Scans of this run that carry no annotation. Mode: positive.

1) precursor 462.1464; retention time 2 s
x: [90.9553, 149.0141, 167.0130, 223.0171, 225.0511, 324.9435, 340.9491, 343.0648, 358.2449, 359.0030, 361.8217, 429.0380]
ab: [13, 17, 9, 4, 11, 6, 44, 4, 2, 100, 2, 2]

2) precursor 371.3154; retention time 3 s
x: [71.0454, 72.9071, 91.0227, 100.9841, 110.9700, 129.0334, 147.0173, 148.8918, 266.8086, 268.9293, 280.8948, 284.9567, 298.9762, 338.9721]
ab: [13, 34, 35, 59, 83, 74, 38, 7, 17, 10, 10, 100, 11, 7]

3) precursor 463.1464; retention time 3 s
x: [72.9467, 90.9869, 92.1214, 148.9224, 150.0017, 167.0184, 223.0489, 224.9557, 226.0015, 325.9691, 341.0212, 341.9936, 358.9156, 359.9386]
ab: [8, 12, 3, 14, 6, 6, 3, 7, 4, 6, 11, 50, 27, 100]

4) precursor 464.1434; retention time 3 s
x: [73.0559, 91.0183, 149.0633, 150.9945, 166.9446, 324.9796, 327.1498, 341.0425, 341.9704, 342.9727, 358.8853, 360.1037, 360.8867, 362.1784]
ab: [7, 19, 13, 10, 6, 6, 6, 9, 13, 38, 20, 27, 100, 5]

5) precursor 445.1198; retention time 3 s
x: [72.9441, 84.9975, 90.9928, 146.9572, 149.0128, 167.0177, 225.0541, 277.2601, 285.0658, 308.1765, 324.9081, 341.0341, 341.8860, 358.9602]
ab: [19, 6, 19, 12, 45, 25, 25, 9, 12, 7, 28, 61, 6, 100]

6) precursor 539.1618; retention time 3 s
x: [168.0236, 223.2608, 280.9889, 282.2665, 283.0311, 283.9904, 298.8598, 299.9651, 301.0402, 302.0193, 346.9474, 348.0917, 362.0764, 418.0631]
ab: [17, 20, 26, 20, 21, 49, 51, 86, 100, 61, 32, 42, 17, 32]

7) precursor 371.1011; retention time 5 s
x: [56.9881, 70.9653, 72.9777, 90.9538, 101.0052, 110.9738, 128.9562, 147.1050, 149.0320, 218.9109, 268.9333, 284.8860, 298.9521, 355.1382]
ab: [8, 15, 20, 45, 21, 36, 70, 27, 5, 6, 9, 100, 16, 6]

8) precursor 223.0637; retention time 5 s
x: [90.9864, 92.9355, 97.0603, 102.8983, 121.0325, 123.0449, 135.0642, 144.9445, 147.0419, 148.9375, 163.0657, 177.0270, 191.1134, 209.0346]
ab: [9, 4, 4, 3, 16, 4, 3, 4, 3, 100, 5, 6, 4, 12]

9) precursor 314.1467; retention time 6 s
x: [54.9489, 90.9537, 91.9339, 119.1293, 149.0735, 149.9908, 191.0817, 201.1625, 233.2247, 265.8303, 279.0980]
ab: [2, 100, 57, 2, 42, 23, 3, 2, 6, 2, 7]

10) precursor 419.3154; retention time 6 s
x: [56.8949, 71.0009, 85.0251, 87.9795, 140.9941, 148.9905]
ab: [13, 51, 28, 11, 6, 100]

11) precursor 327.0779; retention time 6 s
x: [70.9562, 98.9013, 110.9227, 148.9095, 174.8604, 203.2618, 220.9297, 226.8419, 227.9324, 229.2488, 233.0332, 237.0603, 251.0720, 309.0630]
ab: [6, 100, 4, 6, 7, 4, 6, 8, 15, 5, 41, 5, 13, 8]

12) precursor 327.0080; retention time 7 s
x: [76.9787, 98.8853, 104.9648, 145.1316, 151.9730, 153.0102, 169.0401, 174.8781, 214.9543, 228.0527, 229.0115, 233.0046, 251.1113, 309.0145]
ab: [4, 100, 5, 9, 6, 10, 6, 5, 14, 9, 10, 53, 28, 5]

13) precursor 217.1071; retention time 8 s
x: [54.9775, 83.0247, 88.9911, 95.0326, 100.9067, 107.1069, 111.1004, 129.0571, 149.0008, 154.9287, 159.1636, 173.0629, 181.0388, 184.0331]
ab: [21, 55, 8, 15, 17, 26, 100, 15, 20, 63, 8, 25, 8, 9]

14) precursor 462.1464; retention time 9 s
x: [72.9973, 90.9295, 148.9861, 166.8211, 223.0856, 225.0151, 324.9811, 340.9202, 341.8728, 342.9884, 354.8802, 358.8504, 359.6723, 429.0717]
ab: [8, 15, 20, 11, 7, 11, 7, 51, 2, 3, 2, 100, 4, 2]

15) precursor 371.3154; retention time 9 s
x: [70.8829, 72.9213, 90.9910, 100.9744, 110.9959, 129.0326, 147.1177, 167.0443, 222.9355, 250.7604, 268.9422, 284.8944, 298.9706, 303.1495]
ab: [4, 30, 45, 59, 51, 79, 50, 5, 3, 4, 7, 100, 8, 4]

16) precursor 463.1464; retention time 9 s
x: [72.9082, 90.9788, 91.8868, 148.9365, 150.0617, 166.9385, 223.0822, 225.1540, 225.9229, 326.0480, 341.0213, 341.9686, 358.8878, 359.9255]
ab: [6, 15, 6, 21, 8, 17, 4, 6, 6, 9, 20, 37, 39, 100]

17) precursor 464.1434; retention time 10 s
x: [90.9633, 148.9718, 166.9369, 169.0352, 223.0935, 226.9594, 326.9989, 340.9507, 342.0920, 343.0232, 358.8319, 360.1779, 360.9299, 430.9355]
ab: [12, 29, 15, 10, 7, 8, 9, 17, 12, 64, 26, 50, 100, 13]

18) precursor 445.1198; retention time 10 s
x: [72.9069, 90.8690, 128.8669, 149.0161, 225.0466, 232.8497, 274.7738, 320.3291, 325.0256, 326.8394, 341.1599, 342.7650, 358.9677, 376.2101]
ab: [27, 26, 7, 18, 37, 5, 6, 5, 22, 7, 21, 6, 100, 6]

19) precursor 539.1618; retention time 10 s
x: [148.8309, 149.9305, 168.0612, 240.1108, 280.9448, 282.0586, 283.0318, 283.9323, 299.0596, 300.1239, 300.9358, 301.8736, 346.0056, 418.0439]
ab: [27, 21, 20, 14, 22, 28, 50, 32, 17, 62, 100, 81, 14, 18]

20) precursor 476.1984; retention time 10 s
x: [149.0293, 166.8220, 195.8101, 221.0361, 224.9903, 239.0294, 254.9057, 269.0189, 281.0071, 295.0004, 298.8786, 309.0880, 355.1627, 368.7986]
ab: [24, 7, 8, 46, 100, 9, 5, 5, 24, 14, 51, 6, 6, 4]

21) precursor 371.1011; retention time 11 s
x: [56.9926, 70.9866, 72.9367, 83.0091, 90.9927, 100.8999, 111.0442, 129.0438, 146.9840, 166.0124, 269.1127, 280.8952, 284.9784, 299.1634]
ab: [5, 6, 21, 6, 40, 22, 26, 55, 30, 4, 10, 4, 100, 6]

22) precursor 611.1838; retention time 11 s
x: [72.8872, 90.9407, 148.9267, 221.1432, 222.0690, 238.8619, 280.9938, 285.0493, 285.9184, 300.1243, 355.1558, 355.9669, 415.1223, 419.8808]
ab: [13, 16, 19, 34, 21, 13, 23, 34, 16, 24, 39, 100, 14, 15]

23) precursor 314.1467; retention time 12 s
x: [90.9923, 91.9979, 94.8764, 148.9674, 149.9921, 163.1768, 181.0291, 215.1829, 225.9669, 228.2191, 229.1154, 240.1087, 279.1810]
ab: [100, 46, 5, 41, 30, 4, 3, 4, 5, 6, 3, 3, 2]

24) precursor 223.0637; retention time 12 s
x: [97.0480, 105.0306, 106.9552, 109.0438, 120.9451, 131.1597, 135.0118, 138.9973, 145.0425, 148.8852, 190.9735, 204.8573, 208.8432, 211.0037]
ab: [2, 3, 3, 5, 6, 3, 3, 3, 3, 100, 3, 10, 6, 4]

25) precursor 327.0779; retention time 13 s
x: [94.9794, 98.9181, 105.0646, 152.0773, 152.9856, 171.2214, 187.2191, 215.1523, 228.2303, 228.9728, 229.7755, 232.8772, 291.1067, 309.2124]
ab: [5, 100, 4, 8, 13, 8, 7, 11, 4, 5, 3, 45, 2, 3]

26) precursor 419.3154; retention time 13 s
x: [71.0013, 85.1026, 132.8568, 148.9708, 209.0097, 253.1216, 275.0048, 290.3354, 342.8382]
ab: [35, 27, 3, 100, 16, 4, 5, 4, 6]

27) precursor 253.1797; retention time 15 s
x: [58.8871, 67.0195, 94.9949, 98.8707, 107.0407, 136.9984, 140.9393, 151.0444, 161.0477, 178.9935, 189.0647, 192.7793, 197.0038, 235.1160]
ab: [22, 19, 48, 21, 20, 35, 100, 22, 19, 60, 29, 22, 71, 26]

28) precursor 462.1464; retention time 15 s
x: [72.8799, 90.9388, 148.9682, 166.9637, 223.0037, 224.9807, 325.0189, 341.0201, 342.9587, 358.8387, 360.1358, 428.9467]
ab: [7, 16, 20, 8, 4, 12, 8, 40, 3, 100, 4, 4]

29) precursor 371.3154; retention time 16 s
x: [70.9423, 72.9291, 90.9598, 100.9907, 110.9437, 129.0435, 147.0608, 148.9479, 151.1033, 266.9854, 268.9608, 281.3521, 284.9496, 298.9943]
ab: [8, 37, 38, 48, 58, 57, 37, 8, 5, 7, 6, 4, 100, 6]

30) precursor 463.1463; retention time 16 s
x: [73.0245, 90.9463, 149.0080, 150.0361, 166.8671, 223.0188, 224.9452, 325.9721, 340.9846, 341.9857, 343.9201, 358.8741, 359.9809, 430.0890]
ab: [7, 14, 17, 10, 5, 5, 9, 9, 12, 40, 5, 36, 100, 7]

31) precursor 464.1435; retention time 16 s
x: [72.9764, 74.0995, 90.9615, 148.8839, 150.8298, 223.0397, 225.0489, 227.0806, 340.9321, 342.1711, 342.9695, 359.1387, 360.8482, 430.9778]
ab: [6, 7, 24, 16, 8, 7, 8, 9, 16, 10, 48, 29, 100, 8]

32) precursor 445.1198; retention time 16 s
x: [72.9287, 90.9312, 148.9928, 166.9178, 209.1689, 223.0686, 224.9549, 246.8384, 325.0080, 341.0389, 346.0981, 355.7872, 358.8659, 362.7799]
ab: [25, 38, 24, 29, 5, 12, 15, 5, 18, 51, 8, 7, 100, 5]

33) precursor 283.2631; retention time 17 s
x: [68.9625, 81.0885, 90.9991, 94.8768, 96.9826, 121.0773, 135.0132, 145.1526, 149.0648, 157.1593, 163.0756, 212.1198, 219.9731, 264.9690]
ab: [100, 85, 35, 44, 41, 57, 44, 46, 62, 35, 67, 36, 33, 68]

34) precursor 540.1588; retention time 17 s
x: [151.1317, 226.9411, 283.2103, 284.0258, 285.0018, 287.8510, 300.2760, 301.0049, 301.8944, 303.0396, 304.1368, 346.8162, 349.0487, 419.1528]
ab: [32, 26, 32, 15, 31, 15, 50, 100, 35, 60, 16, 20, 57, 30]

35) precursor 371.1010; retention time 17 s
x: [56.9898, 72.9148, 82.9349, 90.9261, 100.9010, 110.9622, 129.0416, 146.9980, 148.8442, 268.9154, 285.0064, 299.1130, 302.2213, 302.9726]
ab: [14, 15, 6, 60, 52, 36, 62, 63, 12, 13, 100, 21, 6, 34]

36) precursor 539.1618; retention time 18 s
x: [149.1229, 150.9506, 222.1529, 222.9995, 282.0408, 283.0742, 283.9873, 299.1816, 299.9540, 301.0230, 301.9724, 360.0644, 361.8077, 418.0551]
ab: [24, 31, 21, 25, 38, 64, 54, 31, 84, 100, 54, 20, 19, 24]

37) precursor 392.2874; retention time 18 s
x: [56.8925, 70.9121, 72.0273, 148.9400, 149.8946, 215.9791, 357.1751]
ab: [6, 12, 5, 100, 40, 2, 4]

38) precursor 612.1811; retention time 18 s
x: [72.9773, 90.9720, 149.0322, 221.0289, 221.8874, 222.9568, 244.1428, 283.1247, 285.0779, 286.9948, 298.8920, 345.9114, 354.9661, 357.1361]
ab: [17, 14, 21, 36, 25, 22, 15, 30, 49, 38, 32, 17, 100, 58]

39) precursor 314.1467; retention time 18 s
x: [65.9237, 82.9454, 91.0295, 91.9973, 148.9006, 149.9798, 152.9876, 160.9406, 197.0775, 208.9374, 279.2028, 279.8747]
ab: [4, 2, 100, 67, 63, 48, 6, 3, 2, 3, 6, 2]

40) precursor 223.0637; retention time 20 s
x: [56.9696, 69.0624, 80.9673, 119.0959, 120.9981, 138.9348, 144.9420, 148.8991, 163.2060, 176.9547, 181.0397, 195.1042, 205.2565, 207.8794]
ab: [6, 3, 10, 4, 9, 4, 7, 100, 3, 3, 6, 5, 4, 9]

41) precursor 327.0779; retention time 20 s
x: [98.9028, 122.9775, 143.8758, 152.0729, 152.9583, 174.8232, 215.0775, 229.1625, 232.1711, 232.9377, 236.9638, 248.9457, 251.0647, 281.2548]
ab: [100, 4, 3, 5, 22, 6, 5, 8, 3, 40, 3, 3, 24, 4]

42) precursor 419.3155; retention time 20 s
x: [71.0368, 84.8946, 124.1311, 147.8642, 148.8807, 256.8281, 307.9680]
ab: [17, 18, 5, 4, 100, 4, 4]

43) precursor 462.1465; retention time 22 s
x: [91.0130, 148.9669, 166.8514, 223.0269, 224.9594, 324.9686, 340.9097, 342.0035, 342.9488, 355.1080, 358.8337, 359.6832, 361.8725, 429.1550]
ab: [11, 16, 9, 5, 9, 5, 41, 3, 4, 2, 100, 3, 2, 3]

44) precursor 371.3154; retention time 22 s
x: [56.9403, 70.9958, 72.9229, 90.9009, 101.0041, 111.0166, 128.9936, 146.1509, 146.9364, 147.8303, 148.9687, 280.8983, 284.9739, 285.8062]
ab: [26, 9, 33, 75, 59, 93, 100, 7, 54, 11, 9, 6, 89, 4]

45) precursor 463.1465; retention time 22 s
x: [73.0081, 91.0246, 149.0076, 149.9225, 167.0344, 167.9414, 224.9093, 226.1236, 325.9597, 341.0826, 341.9999, 358.9968, 360.0361, 362.9263]
ab: [10, 17, 25, 7, 9, 7, 8, 11, 15, 19, 56, 51, 100, 8]

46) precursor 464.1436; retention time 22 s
x: [72.9730, 90.9678, 149.0270, 167.0588, 225.0232, 227.0942, 340.9451, 341.9540, 342.9020, 344.9816, 358.9495, 360.1516, 360.9379, 363.9373]
ab: [7, 20, 17, 8, 9, 11, 10, 9, 35, 9, 26, 25, 100, 6]

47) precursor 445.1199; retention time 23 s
x: [72.8758, 90.9289, 129.0021, 148.9652, 163.0449, 169.8687, 211.9687, 223.0924, 225.0038, 324.8544, 341.0309, 358.9307, 362.8342, 370.8375]
ab: [22, 44, 10, 54, 4, 4, 5, 13, 25, 27, 34, 100, 8, 6]

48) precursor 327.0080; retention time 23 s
x: [91.0522, 98.9181, 104.9594, 120.9435, 152.1228, 152.9268, 174.9534, 225.0604, 228.1020, 229.0323, 229.8062, 233.0713, 251.0951, 308.9960]
ab: [4, 100, 8, 7, 7, 20, 13, 4, 9, 9, 5, 47, 33, 5]

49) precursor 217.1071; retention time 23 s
x: [54.9326, 83.0062, 101.0831, 107.9479, 111.0098, 126.9084, 129.0075, 138.9492, 143.1895, 146.9261, 154.9969, 172.9968, 199.0123, 199.8478]
ab: [14, 67, 30, 10, 53, 29, 11, 11, 12, 18, 100, 17, 19, 14]

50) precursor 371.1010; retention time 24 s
x: [56.9560, 70.9518, 72.9081, 90.9182, 101.1014, 110.9046, 128.9411, 147.0638, 148.8945, 161.8243, 281.0009, 284.9028, 298.9381, 300.8448]
ab: [8, 13, 27, 33, 30, 69, 59, 20, 5, 5, 9, 100, 25, 5]

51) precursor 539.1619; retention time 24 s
x: [149.1302, 149.9287, 167.0172, 281.8794, 283.0401, 284.0551, 298.9728, 299.9847, 301.0386, 302.1953, 345.9672, 346.8903, 360.9564, 418.0959]
ab: [28, 12, 24, 15, 20, 27, 41, 100, 96, 53, 14, 22, 17, 42]

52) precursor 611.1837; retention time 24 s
x: [91.0339, 149.8611, 221.1137, 222.0697, 238.9690, 282.0647, 284.9631, 286.0353, 298.9064, 299.8874, 344.9801, 353.2274, 355.0529, 356.0097]
ab: [28, 12, 34, 25, 19, 14, 85, 72, 35, 47, 23, 12, 67, 100]

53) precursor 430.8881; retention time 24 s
x: [74.9612, 98.8974, 211.1686, 325.0413, 345.0115, 365.4359]
ab: [12, 100, 22, 9, 32, 5]

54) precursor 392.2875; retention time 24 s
x: [56.9325, 70.9752, 148.8560, 149.8586, 167.0529, 284.8795, 286.9434, 356.9807]
ab: [6, 10, 100, 29, 5, 2, 5, 5]

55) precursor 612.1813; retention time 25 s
x: [90.9174, 148.9902, 221.1414, 223.0635, 238.9709, 241.1151, 283.0396, 284.9621, 286.9246, 299.1248, 300.0467, 356.0233, 357.1761, 417.1886]
ab: [17, 14, 15, 26, 19, 14, 17, 25, 20, 53, 19, 42, 100, 32]

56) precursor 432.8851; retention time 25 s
x: [91.0015, 98.9992, 112.8674, 209.1499, 276.9253, 334.2147, 361.1731]
ab: [11, 100, 5, 13, 4, 6, 5]

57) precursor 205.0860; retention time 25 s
x: [54.9126, 56.9317, 73.0196, 82.9142, 93.0343, 95.0726, 109.0816, 138.0895, 144.9638, 148.8963, 158.9444, 173.0591, 176.9845, 187.1291]
ab: [13, 24, 10, 16, 21, 34, 16, 10, 55, 100, 42, 13, 20, 14]

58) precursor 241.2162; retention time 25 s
x: [68.9848, 70.8917, 81.0008, 90.9169, 92.9897, 95.0150, 107.1307, 108.9759, 121.1234, 134.9984, 144.8365, 154.9602, 213.1098, 223.1352]
ab: [28, 23, 52, 22, 32, 50, 49, 21, 67, 29, 21, 28, 21, 100]

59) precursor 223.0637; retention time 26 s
x: [80.9079, 95.0131, 97.0835, 105.1378, 121.0509, 134.9667, 137.9489, 145.0576, 148.9277, 161.1447, 162.9527, 180.9316, 205.0965, 206.9794]
ab: [5, 5, 4, 7, 8, 5, 4, 4, 100, 3, 7, 3, 12, 7]

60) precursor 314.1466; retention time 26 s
x: [90.9614, 92.0080, 148.8931, 149.9531, 167.0316, 297.0821]
ab: [100, 47, 42, 27, 2, 2]

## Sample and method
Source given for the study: grassland soil
Acquired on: Orbitrap Fusion
Study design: Water extract of grassland soil from a prairie biological station was analysed by LC-MS as a tutorial dataset.
Preparation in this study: Soil extracted with water; analysed by LC-MS on an Orbitrap Fusion.
Material: soil
Extract: water
Method: Orbitrap Fusion
Setting: prairie grassland
Title: Konza Prairie soil LCMS analysis
Tags: soil, metals, grassland
